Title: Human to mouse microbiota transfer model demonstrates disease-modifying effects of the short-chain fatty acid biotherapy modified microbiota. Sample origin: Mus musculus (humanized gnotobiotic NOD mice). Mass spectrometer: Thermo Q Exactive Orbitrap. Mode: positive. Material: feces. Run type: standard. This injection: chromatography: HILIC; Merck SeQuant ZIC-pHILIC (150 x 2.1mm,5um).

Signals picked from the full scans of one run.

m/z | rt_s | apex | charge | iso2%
363.265 | 710 | 3.0e5 | - | -
172.097 | 711 | 1.3e5 | - | -
199.106 | 711 | 1.3e5 | - | -
218.987 | 711 | 2.0e5 | - | -
127.050 | 711 | 1.2e5 | - | -
360.182 | 711 | 1.2e5 | - | -
174.113 | 711 | 1.0e5 | - | -
196.106 | 711 | 9.5e4 | - | -
175.023 | 712 | 5.2e5 | - | -
212.062 | 712 | 4.0e5 | - | -
158.165 | 712 | 1.1e5 | - | -
252.048 | 713 | 1.0e5 | - | -
472.378 | 713 | 9.4e4 | - | -
163.133 | 713 | 9.3e4 | - | -
156.066 | 713 | 9.1e4 | - | -
250.189 | 713 | 8.9e4 | - | -
197.005 | 714 | 3.3e5 | - | -
212.033 | 714 | 1.9e5 | - | -
300.003 | 714 | 1.5e5 | - | -
302.565 | 714 | 1.3e5 | - | -
235.118 | 714 | 1.1e5 | - | -
190.997 | 714 | 1.1e5 | - | -
154.134 | 715 | 2.0e5 | - | -
356.857 | 715 | 1.1e5 | - | -
199.170 | 715 | 1.0e5 | - | -
168.087 | 716 | 5.8e5 | - | -
239.106 | 716 | 1.9e5 | - | -
413.791 | 716 | 1.3e5 | - | -
195.066 | 717 | 1.9e5 | - | -
323.095 | 717 | 1.8e5 | - | -
340.204 | 717 | 1.4e5 | - | -
362.242 | 717 | 1.3e5 | - | -
452.356 | 717 | 1.3e5 | - | -
456.352 | 717 | 1.3e5 | - | -
221.118 | 717 | 1.1e5 | - | -
236.073 | 718 | 3.9e5 | - | -
340.217 | 718 | 3.1e5 | - | -
362.023 | 718 | 1.3e5 | - | -
150.077 | 719 | 2.9e5 | - | -
357.112 | 719 | 2.1e5 | - | -
